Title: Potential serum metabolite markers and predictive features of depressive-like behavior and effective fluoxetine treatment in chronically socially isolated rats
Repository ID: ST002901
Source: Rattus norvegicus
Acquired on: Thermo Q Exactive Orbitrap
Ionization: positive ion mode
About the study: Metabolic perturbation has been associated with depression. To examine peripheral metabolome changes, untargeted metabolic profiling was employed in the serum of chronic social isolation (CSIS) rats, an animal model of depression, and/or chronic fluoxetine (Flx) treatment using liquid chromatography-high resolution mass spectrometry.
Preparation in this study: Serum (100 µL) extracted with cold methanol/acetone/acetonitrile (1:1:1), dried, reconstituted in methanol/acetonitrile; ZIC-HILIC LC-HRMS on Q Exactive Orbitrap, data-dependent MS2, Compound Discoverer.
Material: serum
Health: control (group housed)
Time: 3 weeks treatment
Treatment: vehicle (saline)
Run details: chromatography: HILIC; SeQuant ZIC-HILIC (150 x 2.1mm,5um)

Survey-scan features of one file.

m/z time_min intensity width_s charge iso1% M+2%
154.061 5.56 4.1e4 17 - - -
256.109 5.56 4.1e4 26 - - -
131.089 5.56 3.7e4 139 - - -
391.339 5.56 3.7e4 20 - - -
81.047 5.56 3.6e4 80 - - -
186.076 5.56 3.6e4 26 - - -
71.013 5.56 3.6e4 139 - - -
159.124 5.56 3.4e4 63 - - -
294.227 5.56 3.3e4 93 - - -
165.091 5.56 3.1e4 26 - - -
142.086 5.56 3.0e4 40 - - -
186.112 5.56 3.0e4 23 - - -
256.175 5.56 2.9e4 20 - - -
139.086 5.56 2.8e4 43 - - -
172.042 5.56 2.8e4 23 - - -
148.048 5.56 2.4e4 67 - - -
246.133 5.56 2.1e4 43 - - -
162.055 5.61 1.2e6 16 1 9 -
170.117 5.61 2.2e5 53 1 12 -
585.269 5.61 2.1e5 20 1 32 -
294.126 5.61 1.2e5 16 - - -
476.372 5.61 8.7e4 13 - - -
126.022 5.61 8.5e4 16 - - -
182.048 5.61 6.3e4 16 - - -
482.419 5.61 5.7e4 10 - - -
144.044 5.61 3.7e4 16 - - -
290.232 5.61 3.5e4 16 - - -
197.092 5.61 2.7e4 30 - - -
126.066 5.61 2.1e4 63 - - -
146.060 5.67 8.2e5 16 - - -
454.388 5.67 3.5e5 13 1 33 -
456.404 5.67 2.4e5 13 1 21 -
450.357 5.67 1.6e5 20 1 42 -
250.037 5.67 6.8e4 20 - - -
280.048 5.67 5.9e4 16 - - -
263.993 5.67 5.7e4 20 - - -
184.036 5.67 5.5e4 20 - - -
240.195 5.67 5.1e4 13 - - -
263.087 5.67 3.7e4 39 - - -
538.279 5.67 2.9e4 20 - - -
207.112 5.67 2.8e4 26 - - -
139.123 5.67 2.6e4 26 - - -
420.331 5.67 2.5e4 20 - - -
124.089 5.67 2.1e4 16 - - -
150.058 5.67 2.0e4 30 - - -
111.091 5.72 4.9e5 16 1 7 -
452.372 5.72 4.1e5 13 1 25 -
233.113 5.72 4.0e5 23 1 11 -
123.091 5.72 2.7e5 16 - - -
442.388 5.72 1.2e5 13 - - -
446.325 5.72 9.9e4 13 - - -
440.372 5.72 6.1e4 13 - - -
152.107 5.72 5.0e4 23 - - -
556.328 5.72 2.5e4 20 - - -
533.324 5.78 4.9e5 20 1 33 -
187.086 5.78 4.1e5 13 1 11 -
147.063 5.78 2.1e5 13 - - -
480.277 5.78 1.1e5 20 1 29 -
246.206 5.78 6.9e4 20 - - -
416.110 5.78 4.9e4 20 - - -
134.026 5.78 3.4e4 36 - - -
79.990 5.78 2.4e4 20 - - -
137.096 5.78 2.4e4 26 - - -
191.077 5.83 1.5e6 13 - - -
210.076 5.83 1.1e6 16 1 12 -
338.165 5.83 9.5e5 20 1 7 -
88.039 5.83 8.2e5 82 - - -
60.045 5.83 7.2e5 136 - - -
414.357 5.83 6.5e5 13 1 27 -
213.059 5.83 5.3e5 13 - - -
310.129 5.83 2.3e5 26 1 19 -
208.096 5.83 1.7e5 20 - - -
148.071 5.83 1.6e5 13 - - -
412.341 5.83 1.5e5 13 1 36 -
516.297 5.83 1.2e5 20 1 34 -
445.286 5.83 8.7e4 23 - - -
83.080 5.83 8.7e4 23 - - -
809.444 5.83 7.3e4 13 1 31 -
292.118 5.83 3.9e4 33 - - -
103.054 5.83 3.4e4 26 - - -
139.111 5.83 3.4e4 33 - - -
224.128 5.83 2.3e4 20 - - -
83.058 5.89 6.8e5 26 - - -
127.050 5.89 3.4e5 20 - - -
422.325 5.89 2.6e5 16 1 27 -
350.120 5.89 2.0e5 20 - - -
83.051 5.89 1.5e5 13 - - -
162.091 5.89 9.3e4 20 - - -
337.162 5.89 8.5e4 16 - - -
129.104 5.89 7.5e4 33 - - -
85.028 5.89 7.0e4 26 - - -
223.144 5.89 5.2e4 20 - - -
348.310 5.89 4.9e4 20 - - -
121.084 5.89 4.6e4 72 - - -
108.081 5.89 3.1e4 116 - - -
85.025 5.89 2.8e4 20 - - -
135.091 5.89 2.8e4 33 - - -
122.084 5.89 2.3e4 113 - - -
166.122 5.89 2.3e4 46 - - -
396.310 5.94 5.6e5 16 1 24 -
253.118 5.94 1.4e5 20 - - -
514.282 5.94 1.2e5 16 - - -
147.091 5.99 8.7e5 13 - - -
386.325 5.99 6.6e5 13 1 23 -
181.079 5.99 4.0e5 13 - - -
394.294 5.99 3.2e5 16 1 20 -
63.274 5.99 2.8e5 13 - - -
102.128 5.99 2.7e5 69 - - -
531.309 5.99 2.0e5 16 - - -
154.122 5.99 1.3e5 16 - - -
83.051 5.99 1.3e5 39 - - -
132.068 5.99 1.2e5 13 - - -
164.052 5.99 1.1e5 13 - - -
171.091 5.99 9.4e4 13 - - -
83.080 5.99 9.2e4 49 - - -
235.089 5.99 7.9e4 26 - - -
384.310 5.99 6.9e4 20 - - -
350.232 5.99 6.8e4 13 - - -
165.047 5.99 6.6e4 13 - - -
106.052 5.99 4.8e4 123 - - -
392.278 5.99 4.5e4 26 - - -
86.023 5.99 3.9e4 109 - - -
168.138 5.99 3.4e4 20 - - -
144.979 5.99 3.1e4 20 - - -
97.076 5.99 2.9e4 49 - - -
124.058 5.99 2.8e4 59 - - -
158.154 5.99 2.7e4 40 - - -
190.049 6.05 1.5e6 16 1 10 -
271.092 6.05 1.3e6 13 1 14 -
368.278 6.05 1.1e6 16 1 23 -
492.185 6.05 4.9e5 10 - - -
108.068 6.05 3.7e5 387 - - -
185.070 6.05 1.4e5 16 - - -
146.117 6.05 1.1e5 16 - - -
84.066 6.05 9.7e4 33 - - -
209.128 6.05 2.6e4 20 - - -
432.279 6.05 2.3e4 23 - - -
219.097 6.10 1.3e6 16 1 12 -
174.112 6.10 7.2e5 16 1 7 -
130.050 6.10 3.3e5 16 - - -
308.221 6.10 2.4e5 13 - - -
118.122 6.10 2.0e5 20 - - -
294.137 6.10 1.9e5 20 - - -
184.060 6.10 1.6e5 16 - - -
294.140 6.10 1.5e5 20 - - -
427.116 6.10 7.6e4 20 - - -
202.071 6.10 5.6e4 16 - - -
222.148 6.10 3.3e4 26 - - -
92.037 6.10 2.9e4 17 - - -
73.028 6.10 2.7e4 16 - - -
85.039 6.10 2.4e4 23 - - -
144.982 6.16 1.4e6 30 - - -
276.143 6.16 1.3e6 16 1 14 -
316.136 6.16 7.4e5 20 1 13 -
342.336 6.16 7.1e5 56 1 24 -
128.107 6.16 6.2e5 20 1 7 -
358.294 6.16 4.9e5 16 - - -
366.335 6.16 4.2e5 16 1 26 -
258.133 6.16 3.3e5 16 - - -
370.367 6.16 3.0e5 20 1 32 -
230.138 6.16 2.0e5 16 - - -
390.335 6.16 2.0e5 20 1 33 -
195.122 6.16 1.7e5 202 - - -
303.070 6.16 1.7e5 26 - - -
167.118 6.16 1.5e5 16 - - -
356.279 6.16 1.5e5 16 - - -
368.351 6.16 1.5e5 20 - - -
466.174 6.16 1.1e5 13 - - -
73.537 6.16 9.9e4 20 - - -
248.148 6.16 9.4e4 20 - - -
368.424 6.16 8.8e4 136 - - -
323.153 6.16 7.7e4 23 - - -
300.167 6.16 7.4e4 20 - - -
82.042 6.16 7.2e4 72 - - -
325.052 6.16 6.8e4 17 - - -
228.159 6.16 6.6e4 26 - - -
366.262 6.16 6.0e4 20 - - -
283.161 6.16 5.7e4 33 - - -
198.112 6.16 5.6e4 16 - - -
356.351 6.16 5.1e4 49 - - -
124.075 6.16 4.9e4 53 - - -
239.148 6.16 4.9e4 99 - - -
181.129 6.16 4.7e4 16 - - -
459.170 6.16 4.3e4 23 - - -
114.110 6.16 4.0e4 20 - - -
71.060 6.16 3.9e4 43 - - -
260.221 6.16 3.5e4 23 - - -
61.028 6.16 3.4e4 33 - - -
89.042 6.16 3.2e4 129 - - -
105.953 6.16 2.6e4 136 - - -
126.055 6.16 2.6e4 20 - - -
212.095 6.16 2.2e4 33 - - -
342.263 6.21 6.7e5 13 1 20 -
365.191 6.21 1.7e5 13 - - -
312.216 6.21 9.3e4 13 - - -
202.143 6.21 9.3e4 17 - - -
168.102 6.21 6.2e4 20 - - -
242.211 6.21 3.4e4 23 - - -
214.143 6.21 3.2e4 33 - - -
97.039 6.21 2.7e4 123 - - -
176.128 6.27 9.3e5 13 - - -
102.066 6.27 8.3e5 20 - - -
156.138 6.27 3.7e5 16 - - -
150.091 6.27 2.9e5 26 - - -
235.107 6.27 2.2e5 13 - - -
234.067 6.27 1.0e5 13 - - -
220.081 6.27 7.7e4 46 - - -
330.263 6.27 7.3e4 17 - - -
109.071 6.27 2.8e4 110 - - -
269.095 6.32 5.8e5 16 1 15 -
174.149 6.32 1.7e5 16 - - -
258.205 6.32 1.3e5 16 - - -
373.109 6.32 1.1e5 13 - - -
340.247 6.32 9.7e4 13 - - -
467.300 6.32 9.2e4 20 2 50 -
368.154 6.32 8.1e4 13 - - -
256.073 6.32 7.9e4 13 - - -
328.247 6.32 7.6e4 20 - - -
96.044 6.32 5.7e4 13 - - -
590.198 6.32 5.1e4 23 - - -
144.138 6.32 5.0e4 20 - - -
143.118 6.32 4.5e4 23 - - -
221.128 6.32 3.6e4 23 - - -
158.096 6.32 3.4e4 142 - - -
251.185 6.32 3.4e4 93 - - -
758.566 6.32 2.5e4 43 - - -
60.056 6.32 2.4e4 33 - - -
165.102 6.32 2.4e4 33 - - -
316.247 6.38 1.5e6 13 1 20 -
116.107 6.38 5.4e5 16 - - -
124.087 6.38 8.6e4 20 - - -
740.519 6.38 7.8e4 23 - - -
256.100 6.38 7.5e4 43 - - -
201.991 6.38 5.1e4 52 - - -
742.535 6.38 5.0e4 23 - - -
176.037 6.38 3.9e4 33 - - -
211.069 6.43 9.0e5 13 - - -
191.062 6.43 3.1e5 16 - - -
141.010 6.43 2.3e5 16 - - -
160.096 6.43 1.9e5 16 - - -
250.143 6.43 1.7e5 13 - - -
193.059 6.43 9.6e4 13 - - -
210.087 6.43 9.4e4 23 - - -
255.091 6.43 8.3e4 16 - - -
143.007 6.43 8.2e4 16 - - -
63.522 6.43 6.7e4 36 - - -
690.503 6.43 6.0e4 23 - - -
752.555 6.43 5.8e4 33 - - -
151.096 6.43 4.4e4 20 - - -
744.550 6.43 3.9e4 26 - - -
769.553 6.43 3.4e4 26 - - -
180.989 6.43 3.4e4 33 - - -
84.057 6.49 1.1e6 39 - - -
533.324 6.49 7.0e5 13 - - -
480.277 6.49 3.4e5 13 - - -
125.107 6.49 1.0e5 33 - - -
182.036 6.49 4.8e4 19 - - -
716.519 6.49 4.1e4 13 - - -
146.081 6.49 3.4e4 136 - - -
86.096 6.54 6.1e5 33 - - -
158.154 6.54 5.5e5 13 - - -
436.159 6.54 4.4e5 13 - - -
658.203 6.54 3.2e5 13 1 39 35
358.185 6.54 3.2e5 13 - - -
97.076 6.54 2.1e5 16 - - -
186.067 6.54 2.0e5 13 - - -
220.052 6.54 1.3e5 23 - - -
105.110 6.54 1.3e5 36 - - -
172.133 6.54 9.0e4 16 - - -
458.346 6.54 8.2e4 13 - - -
172.096 6.54 7.5e4 19 - - -
162.058 6.54 5.1e4 30 - - -
876.556 6.54 4.0e4 53 - - -
102.066 6.60 1.4e6 60 - - -
242.174 6.60 9.9e5 13 - - -
142.122 6.60 6.1e5 13 - - -
105.042 6.60 2.6e5 75 - - -
458.168 6.60 2.0e5 19 - - -
218.138 6.60 1.7e5 13 - - -
312.216 6.60 1.4e5 23 - - -
328.320 6.60 9.5e4 16 - - -
153.066 6.60 8.2e4 255 - - -
240.105 6.60 7.2e4 33 - - -
460.165 6.60 6.8e4 16 - - -
144.057 6.60 6.2e4 30 - - -
168.057 6.60 5.7e4 26 - - -
187.031 6.60 5.4e4 16 - - -
190.041 6.60 5.0e4 33 - - -
288.155 6.60 4.4e4 20 - - -
326.377 6.60 3.1e4 66 - - -
141.070 6.65 1.6e6 20 1 14 -
60.045 6.65 1.5e6 49 - - -
236.083 6.65 1.3e6 37 1 14 32
83.058 6.65 9.8e5 23 - - -
179.025 6.65 8.8e5 20 1 11 35
116.062 6.65 8.4e5 26 1 10 -
181.041 6.65 8.1e5 19 1 14 26
128.062 6.65 8.0e5 19 1 11 10
117.070 6.65 7.3e5 33 1 8 -
200.164 6.65 5.6e5 26 - - -
152.026 6.65 5.4e5 16 - - -
60.019 6.65 5.1e5 23 - - -
170.072 6.65 4.7e5 16 - - -
204.057 6.65 3.7e5 16 - - -
182.096 6.65 3.6e5 16 1 14 -
64.016 6.65 3.6e5 66 - - -
242.062 6.65 3.5e5 23 - - -
242.065 6.65 3.5e5 33 - - -
162.023 6.65 2.9e5 20 - - -
456.331 6.65 2.8e5 10 - - -
169.064 6.65 2.4e5 13 - - -
149.015 6.65 2.4e5 23 - - -
243.073 6.65 2.4e5 20 - - -
156.081 6.65 1.9e5 23 - - -
149.046 6.65 1.6e5 13 - - -
60.518 6.65 1.6e5 23 - - -
154.023 6.65 1.6e5 16 - - -
167.026 6.65 1.6e5 20 - - -
194.073 6.65 1.1e5 26 - - -
167.062 6.65 1.1e5 20 - - -
206.054 6.65 1.1e5 16 - - -
131.085 6.65 1.0e5 33 - - -
248.064 6.65 9.8e4 40 - - -
111.044 6.65 9.5e4 30 - - -
140.026 6.65 9.3e4 20 - - -
164.020 6.65 8.4e4 23 - - -
435.205 6.65 7.7e4 13 - - -
60.269 6.65 7.5e4 16 - - -
91.950 6.65 7.0e4 26 - - -
213.982 6.65 6.7e4 59 - - -
165.010 6.65 6.5e4 20 - - -
172.956 6.65 4.7e4 36 - - -
60.268 6.65 4.5e4 13 - - -
75.100 6.65 4.3e4 59 - - -
102.066 6.70 1.3e6 13 - - -
84.081 6.70 9.0e5 36 - - -
241.076 6.70 7.1e5 20 - - -
463.165 6.70 6.2e5 13 - - -
224.095 6.70 4.1e5 13 - - -
166.053 6.70 3.9e5 13 - - -
246.067 6.70 2.6e5 33 - - -
465.162 6.70 2.4e5 13 - - -
170.117 6.70 1.1e5 23 - - -
141.102 6.70 1.0e5 20 - - -
264.078 6.70 7.4e4 36 - - -
542.141 6.70 7.2e4 26 - - -
381.028 6.70 6.6e4 26 - - -
340.002 6.70 5.1e4 26 - - -
137.014 6.70 5.1e4 13 - - -
212.149 6.70 5.0e4 95 - - -
321.126 6.70 4.6e4 33 - - -
142.086 6.70 4.1e4 46 - - -
156.042 6.70 4.0e4 33 - - -
127.054 6.70 2.7e4 20 - - -
365.242 6.76 1.4e6 10 - - -
457.184 6.76 1.1e6 13 1 19 28
216.159 6.76 8.3e5 13 - - -
286.200 6.76 7.3e5 13 - - -
184.063 6.76 6.7e5 16 - - -
218.113 6.76 6.6e5 13 - - -
158.117 6.76 4.8e5 13 - - -
201.087 6.76 4.1e5 13 - - -
159.076 6.76 2.8e5 13 - - -
213.123 6.76 2.4e5 20 - - -
188.128 6.76 1.7e5 30 - - -
88.112 6.76 1.4e5 16 - - -
83.040 6.76 1.1e5 50 - - -
489.796 6.76 1.0e5 37 - - -
240.117 6.76 9.0e4 36 - - -
489.815 6.76 8.7e4 36 - - -
489.313 6.76 6.9e4 16 - - -
114.055 6.76 5.7e4 26 - - -
60.081 6.76 4.3e4 66 - - -
129.138 6.76 3.1e4 29 - - -
141.983 6.76 3.0e4 56 - - -
125.071 6.76 2.8e4 122 - - -
130.086 6.81 5.7e5 172 - - -
274.200 6.81 2.9e5 24 - - -
240.058 6.81 9.4e4 24 - - -
132.055 6.81 7.8e4 80 - - -
128.015 6.81 4.9e4 33 - - -
384.346 6.81 4.3e4 106 - - -
750.541 6.87 1.6e6 10 1 42 -
302.304 6.87 1.5e6 10 - - -
776.557 6.87 8.2e5 14 1 47 -
780.588 6.87 6.9e5 20 1 47 -
778.572 6.87 5.1e5 17 1 45 -
806.604 6.87 2.1e5 10 1 50 -
808.618 6.87 1.6e5 20 1 58 -
284.330 6.87 1.4e5 132 1 24 -
186.149 6.87 6.3e4 26 - - -
83.011 6.87 3.0e4 14 - - -
84.057 6.93 1.3e6 27 - - -
724.526 6.93 1.1e6 14 1 48 20
748.525 6.93 6.7e5 10 1 44 -
195.053 6.93 1.0e5 14 - - -
244.117 6.93 6.7e4 17 - - -
61.041 6.93 6.7e4 73 - - -
218.036 6.93 5.9e4 37 - - -
790.534 6.93 4.6e4 27 - - -
